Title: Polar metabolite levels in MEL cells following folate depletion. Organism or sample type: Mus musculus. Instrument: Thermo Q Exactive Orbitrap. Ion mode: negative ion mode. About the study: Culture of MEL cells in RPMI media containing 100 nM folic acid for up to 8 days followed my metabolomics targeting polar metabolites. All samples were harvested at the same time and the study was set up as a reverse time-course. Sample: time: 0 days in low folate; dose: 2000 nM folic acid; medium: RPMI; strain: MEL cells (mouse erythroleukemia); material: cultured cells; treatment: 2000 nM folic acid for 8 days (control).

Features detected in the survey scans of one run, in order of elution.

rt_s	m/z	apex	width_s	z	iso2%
5	98.949	2.0e5	24	-	-
21	141.938	4.2e4	73	-	-
24	96.978	2.8e5	19	-	-
37	96.978	3.5e5	22	-	-
39	310.903	7.0e4	19	-	-
42	116.960	3.1e5	62	-	-
43	95.980	4.8e5	50	-	-
46	122.968	3.0e5	45	-	-
48	237.150	2.5e4	56	-	-
49	116.929	5.1e5	142	-	-
51	96.978	3.1e5	16	-	-
51	241.109	2.2e4	37	-	-
61	95.006	2.4e4	48	-	-
63	134.048	5.4e4	30	-	-
63	215.013	2.8e4	49	-	-
66	132.057	2.5e4	22	-	-
73	95.980	4.7e5	13	-	-
76	154.948	1.2e5	15	-	-
76	370.870	6.6e4	6	-	-
76	292.892	6.0e4	6	-	-
79	128.036	3.7e5	16	-	-
91	263.166	2.4e4	25	-	-
92	232.925	2.2e5	9	-	-
92	310.903	9.9e4	9	-	-
92	370.870	5.3e4	7	-	-
94	841.510	7.3e4	6	-	-
94	85.005	3.6e4	89	-	-
95	806.504	4.7e5	10	1	-
95	465.306	4.7e5	10	1	-
95	791.494	4.3e5	9	1	-
95	771.525	3.0e5	10	1	-
95	416.762	2.3e5	9	2	-
95	817.509	2.2e5	9	1	-
95	390.747	1.9e5	6	2	-
95	797.540	1.8e5	11	1	-
95	769.509	1.7e5	9	1	-
95	843.526	1.6e5	7	1	-
95	743.492	1.6e5	10	1	-
95	812.553	1.4e5	13	-	-
95	404.762	1.0e5	13	2	-
95	845.538	9.3e4	7	-	-
95	388.787	8.3e4	9	-	-
95	880.519	8.1e4	6	-	-
95	567.358	7.5e4	6	-	-
95	767.494	7.2e4	9	-	-
95	91.061	7.1e4	6	-	-
95	83.061	6.9e4	7	-	-
95	804.489	6.9e4	6	-	-
95	847.548	6.5e4	6	-	-
95	91.059	5.9e4	6	-	-
97	782.505	5.0e5	11	1	-
97	909.556	4.6e5	11	1	-
97	832.519	4.6e5	10	-	-
97	463.266	4.6e5	9	2	-
97	786.536	4.4e5	13	1	47
97	784.520	4.3e5	11	1	-
97	881.526	3.7e5	10	1	-
97	857.526	3.7e5	11	1	-
97	462.258	3.6e5	9	2	-
97	911.571	3.4e5	13	1	21
97	719.492	3.4e5	10	1	29
97	449.250	3.4e5	9	2	-
97	403.754	2.8e5	9	2	-
97	907.541	2.6e5	10	1	-
97	423.754	2.4e5	9	2	-
97	391.755	1.9e5	7	2	-
97	378.747	1.7e5	9	-	-
97	365.739	1.7e5	9	2	-
97	392.762	1.6e5	10	2	-
97	402.747	1.5e5	7	-	-
97	415.754	1.5e5	9	2	-
97	780.489	1.2e5	11	-	-
97	856.517	1.2e5	9	-	-
97	855.511	1.2e5	10	-	-
97	461.251	9.2e4	10	-	-
97	805.495	9.1e4	6	-	-
97	473.284	8.7e4	10	-	-
97	756.490	7.9e4	6	-	-
97	830.505	7.4e4	6	-	-
97	831.508	7.3e4	9	-	-
97	873.557	6.8e4	10	-	-
97	365.240	6.0e4	9	-	-
97	799.555	5.6e4	7	-	-
97	691.461	4.6e4	7	-	-
98	758.505	4.9e5	11	1	-
98	859.542	4.7e5	11	1	-
98	810.538	3.6e5	11	1	-
98	945.363	3.5e5	9	1	-
98	534.490	2.5e5	11	1	-
98	379.754	2.1e5	10	2	-
98	351.223	1.8e5	10	-	-
98	717.477	1.6e5	10	1	-
98	395.249	1.3e5	10	-	-
98	673.486	1.0e5	29	1	-
98	421.228	1.0e5	16	-	-
98	448.243	9.5e4	9	-	-
98	903.566	8.7e4	7	-	-
98	353.344	8.7e4	11	-	-
98	901.551	8.4e4	7	-	-
98	435.235	6.6e4	6	-	-
98	800.553	5.9e4	10	-	-
98	879.566	5.4e4	6	-	-
98	871.542	4.8e4	11	-	-
100	367.360	3.9e5	10	1	-
100	868.578	3.7e5	10	1	-
100	339.328	3.5e5	10	1	-
100	842.563	3.1e5	14	1	-
100	736.498	2.9e5	11	1	-
100	307.196	2.6e5	13	-	-
100	273.128	2.4e5	11	-	-
100	337.312	2.0e5	11	-	-
100	425.259	1.9e5	9	1	-
100	892.578	1.9e5	10	1	-
100	832.577	1.8e5	14	1	-
100	870.594	1.8e5	14	1	-
100	393.375	1.8e5	10	-	-
100	714.513	1.5e5	17	1	-
100	671.468	1.4e5	17	1	-
100	894.592	1.4e5	13	1	-
100	508.475	1.3e5	11	-	-
100	830.597	1.1e5	21	1	-
100	828.581	1.1e5	14	-	-
100	645.454	1.1e5	17	-	-
100	688.498	1.1e5	19	-	-
100	742.544	1.0e5	17	-	-
100	802.567	9.7e4	14	-	-
100	439.275	9.6e4	10	-	-
100	814.530	7.9e4	9	-	-
100	562.524	7.3e4	10	-	-
100	351.328	6.9e4	10	-	-
100	353.217	6.7e4	11	-	-
100	167.038	6.2e4	6	-	-
100	813.555	5.0e4	10	-	-
101	536.506	5.0e5	14	1	-
101	313.079	5.0e5	14	-	-
101	804.583	4.2e5	14	1	-
101	816.546	3.7e5	13	1	-
101	311.100	3.1e5	10	-	-
101	309.281	2.9e5	11	1	-
101	866.562	2.9e5	13	1	-
101	353.202	2.9e5	11	-	-
101	806.561	2.8e5	21	1	-
101	397.228	2.8e5	14	1	-
101	381.233	2.6e5	9	1	-
101	840.548	2.2e5	14	1	-
101	311.296	2.2e5	10	-	-
101	722.519	2.0e5	14	1	-
101	804.546	1.7e5	14	1	-
101	778.531	1.4e5	10	1	-
101	363.328	1.3e5	10	-	-
101	323.191	1.1e5	13	-	-
101	88.063	1.0e5	11	-	-
101	716.529	1.0e5	24	-	-
101	329.250	9.8e4	11	-	-
101	661.449	9.4e4	11	-	-
101	700.534	9.3e4	19	-	-
101	511.306	9.2e4	10	-	-
101	91.178	8.4e4	23	-	-
101	367.217	8.3e4	16	-	-
101	90.954	8.0e4	14	-	-
101	699.500	7.9e4	27	-	-
101	445.370	7.9e4	6	-	-
101	854.599	7.4e4	14	-	-
101	88.062	7.4e4	11	-	-
101	872.608	7.2e4	16	-	-
101	522.490	6.9e4	7	-	-
101	726.549	6.8e4	10	-	-
101	697.485	6.6e4	10	1	-
101	395.391	6.6e4	13	-	-
101	507.274	6.5e4	9	-	-
101	852.585	6.3e4	7	-	-
101	90.953	6.3e4	9	-	-
101	874.625	5.9e4	17	-	-
101	483.301	5.9e4	10	-	-
101	700.503	5.8e4	16	-	-
101	355.323	5.0e4	9	-	-
101	91.177	4.7e4	7	-	-
102	863.570	2.3e5	16	1	-
102	832.612	2.2e5	20	1	-
102	644.603	2.2e5	16	1	-
102	279.165	2.2e5	10	-	-
102	337.206	1.9e5	13	-	-
102	483.276	1.9e5	13	1	-
102	509.290	1.8e5	13	-	-
102	689.480	1.7e5	13	1	-
102	415.345	1.4e5	11	-	-
102	298.158	1.4e5	9	-	-
102	435.959	1.3e5	11	-	-
102	307.265	1.2e5	11	-	-
102	417.360	1.1e5	11	-	-
102	750.547	1.0e5	16	-	-
102	314.079	9.0e4	11	-	-
102	441.254	8.7e4	14	-	-
102	618.587	8.6e4	17	-	-
102	555.276	8.6e4	11	-	-
102	295.265	7.3e4	7	-	-
102	710.431	7.3e4	11	-	-
102	698.519	7.2e4	19	-	-
102	411.244	5.8e4	7	-	-
104	267.234	2.9e5	14	-	-
104	388.157	2.6e5	17	1	-
104	303.234	2.3e5	13	1	-
104	279.234	2.3e5	16	-	-
104	327.234	1.9e5	11	-	-
104	291.201	1.8e5	13	-	-
104	343.171	1.2e5	16	-	-
104	305.249	1.2e5	11	-	-
104	313.276	1.2e5	14	-	-
104	481.260	1.2e5	14	-	-
104	763.567	1.1e5	24	-	-
104	329.307	1.1e5	13	-	-
104	313.166	1.0e5	32	-	-
104	239.239	9.4e4	13	-	-
104	724.534	9.3e4	27	-	-
104	305.217	9.3e4	11	-	-
104	359.282	8.0e4	16	-	-
104	315.076	7.3e4	9	-	-
104	297.281	7.2e4	6	-	-
105	128.036	4.3e5	102	-	-
105	277.185	2.8e5	11	-	-
105	301.218	1.2e5	11	-	-
105	361.134	9.7e4	7	-	-
105	506.290	8.2e4	16	-	-
105	571.168	6.0e4	9	-	-
105	480.240	5.8e4	17	-	-
105	622.312	5.4e4	9	-	-
105	493.248	4.4e4	13	-	-
107	297.244	2.9e5	13	1	-
107	280.953	2.3e5	7	-	-
107	390.241	1.6e5	11	-	-
107	233.155	1.4e5	17	-	-
107	218.987	1.4e5	11	-	-
107	469.248	9.7e4	23	2	-
107	287.260	9.4e4	16	-	-
107	196.985	8.8e4	10	-	-
107	279.128	6.9e4	6	-	-
107	301.167	6.4e4	17	-	-
107	526.259	5.7e4	9	-	-
108	223.029	2.8e5	14	-	-
108	524.301	2.7e5	17	1	-
108	239.129	2.3e5	10	-	-
108	355.154	1.8e5	10	-	-
108	646.618	1.6e5	20	1	-
108	240.059	1.6e5	11	-	-
108	251.097	1.5e5	7	-	-
108	241.057	1.5e5	10	-	-
108	291.161	1.5e5	13	-	-
108	456.240	1.4e5	19	2	-
108	313.240	1.1e5	13	-	-
108	235.171	1.0e5	20	-	-
108	528.275	1.0e5	16	-	-
108	436.245	8.9e4	19	-	-
108	196.026	7.2e4	42	-	-
108	327.292	7.1e4	11	-	-
108	295.229	6.3e4	11	-	-
108	109.041	6.0e4	210	-	-
108	630.345	5.7e4	7	-	-
108	568.271	4.7e4	14	-	-
108	645.308	4.7e4	10	-	-
108	623.324	4.7e4	17	-	-
110	219.176	4.9e5	22	1	-
110	309.173	3.4e5	20	1	-
110	311.127	3.1e5	9	-	-
110	221.155	2.9e5	14	-	-
110	522.285	2.4e5	16	1	-
110	269.213	2.3e5	19	-	-
110	299.203	2.1e5	11	-	-
110	423.290	1.9e5	20	-	-
110	481.247	1.5e5	23	2	-
110	621.309	1.4e5	17	-	-
110	225.187	1.3e5	14	-	-
110	619.293	1.2e5	17	-	-
110	130.932	1.1e5	33	-	-
110	220.147	9.1e4	11	-	-
110	494.255	8.5e4	20	-	-
110	248.081	8.5e4	9	-	-
110	285.244	6.6e4	7	-	-
110	223.135	6.5e4	19	-	-
111	271.229	4.0e5	11	1	-
111	163.062	3.6e5	10	-	-
111	236.106	3.1e5	10	-	-
111	213.187	1.8e5	16	-	-
111	585.363	1.4e5	23	-	-
111	464.316	1.3e5	19	-	-
111	437.269	9.4e4	17	-	-
111	195.139	9.2e4	9	-	-
111	468.240	8.9e4	19	-	-
111	361.297	8.0e4	11	-	-
111	595.292	7.6e4	11	-	-
111	236.097	7.3e4	6	-	-
111	197.119	7.0e4	14	-	-
111	335.224	6.1e4	9	-	-
111	311.224	6.1e4	14	-	-
111	132.930	5.6e4	20	-	-
111	237.150	4.5e4	9	-	-
111	585.307	4.4e4	13	-	-
113	193.091	3.9e5	7	-	-
113	571.292	3.7e5	16	1	-
113	269.140	3.5e5	10	-	-
113	482.256	1.8e5	26	2	-
113	331.143	1.8e5	17	-	-
113	267.161	1.7e5	10	-	-
113	288.128	1.5e5	9	-	-
113	244.138	1.2e5	10	-	-
113	570.381	9.0e4	19	-	-
113	281.177	7.1e4	27	-	-
113	315.255	6.8e4	9	-	-
113	604.328	5.6e4	14	-	-
113	500.280	5.3e4	11	-	-
113	307.156	4.9e4	26	-	-
114	282.208	5.0e5	10	1	-
114	496.270	4.8e5	16	1	-
114	435.253	2.2e5	19	1	-
114	470.256	1.9e5	27	2	-
114	211.135	1.6e5	13	-	-
114	480.312	1.3e5	20	-	-
114	329.235	1.1e5	13	-	-
114	243.197	8.1e4	9	-	-
114	569.276	8.1e4	17	-	-
114	421.274	8.0e4	17	-	-
114	230.123	7.9e4	7	-	-
114	353.235	7.3e4	7	-	-
114	225.150	6.4e4	27	-	-
114	209.155	6.1e4	11	-	-
114	317.127	5.8e4	7	-	-
114	570.344	5.5e4	14	-	-
114	134.895	4.9e4	16	-	-
114	235.135	4.5e4	19	-	-
115	584.360	4.6e5	22	-	-
115	478.295	3.7e5	16	1	-
115	409.238	3.6e5	17	1	-
115	395.259	2.8e5	17	1	-
115	436.285	2.5e5	16	-	-
115	568.365	2.2e5	17	1	-
115	467.280	2.2e5	19	1	-
115	347.245	1.8e5	13	-	-
115	407.222	1.1e5	16	-	-
115	580.329	1.1e5	16	-	-
115	216.107	1.0e5	7	-	-
115	457.249	8.9e4	30	-	-
115	285.208	8.6e4	26	-	-
115	255.161	8.2e4	10	-	-
115	450.265	7.9e4	13	-	-
115	540.332	7.0e4	17	-	-
115	462.301	6.1e4	16	-	-
115	257.176	5.4e4	16	-	-
115	323.151	4.6e4	17	-	-
117	554.313	4.3e5	17	1	-
117	452.280	3.4e5	17	1	-
117	253.145	2.7e5	13	-	-
117	227.129	1.4e5	16	-	-
117	329.191	1.1e5	9	-	-
117	268.192	1.0e5	10	-	-
117	438.301	8.4e4	13	-	-
117	270.208	7.9e4	7	-	-
117	287.224	7.2e4	7	-	-
117	213.150	7.2e4	17	-	-
117	381.205	7.1e4	24	-	-
117	153.092	6.8e4	20	-	-
117	168.082	5.5e4	233	-	-
118	319.214	3.4e5	13	1	-
118	149.010	2.2e5	9	-	-
118	258.118	1.7e5	10	-	-
118	155.108	1.3e5	19	-	-
118	209.095	1.1e5	7	-	-
118	249.033	1.1e5	6	-	-
118	483.262	8.8e4	17	2	-
118	260.133	7.2e4	9	-	-
118	469.296	6.4e4	14	-	-
118	183.140	6.3e4	12	-	-
118	281.152	5.6e4	89	-	-
118	263.130	4.8e4	26	-	-
118	191.108	4.5e4	16	-	-
118	285.135	4.5e4	26	-	-
118	261.150	4.0e4	19	-	-
120	228.197	3.4e5	10	1	-
120	528.295	2.3e5	14	1	-
120	281.060	1.1e5	19	-	-
120	199.135	1.0e5	24	-	-
120	149.098	9.2e4	10	-	-
120	274.125	7.2e4	9	-	-
120	295.156	6.7e4	40	-	-
120	201.023	6.0e4	7	-	-
120	958.525	5.9e4	20	2	-
120	542.311	5.1e4	12	-	-
120	257.140	5.0e4	22	-	-
120	271.156	5.0e4	20	-	-
120	301.203	4.4e4	20	-	-
121	202.091	3.3e5	7	-	-
121	173.119	1.9e5	10	-	-
121	201.114	1.3e5	20	-	-
121	177.093	1.3e5	9	-	-
121	298.276	7.3e4	19	-	-
121	215.166	6.9e4	13	-	-
121	290.117	5.7e4	12	-	-
121	227.108	5.0e4	7	-	-
121	311.151	4.7e4	25	-	-
121	73.030	4.1e4	12	-	-
123	240.161	4.4e5	10	-	-
123	283.192	3.6e5	13	1	-
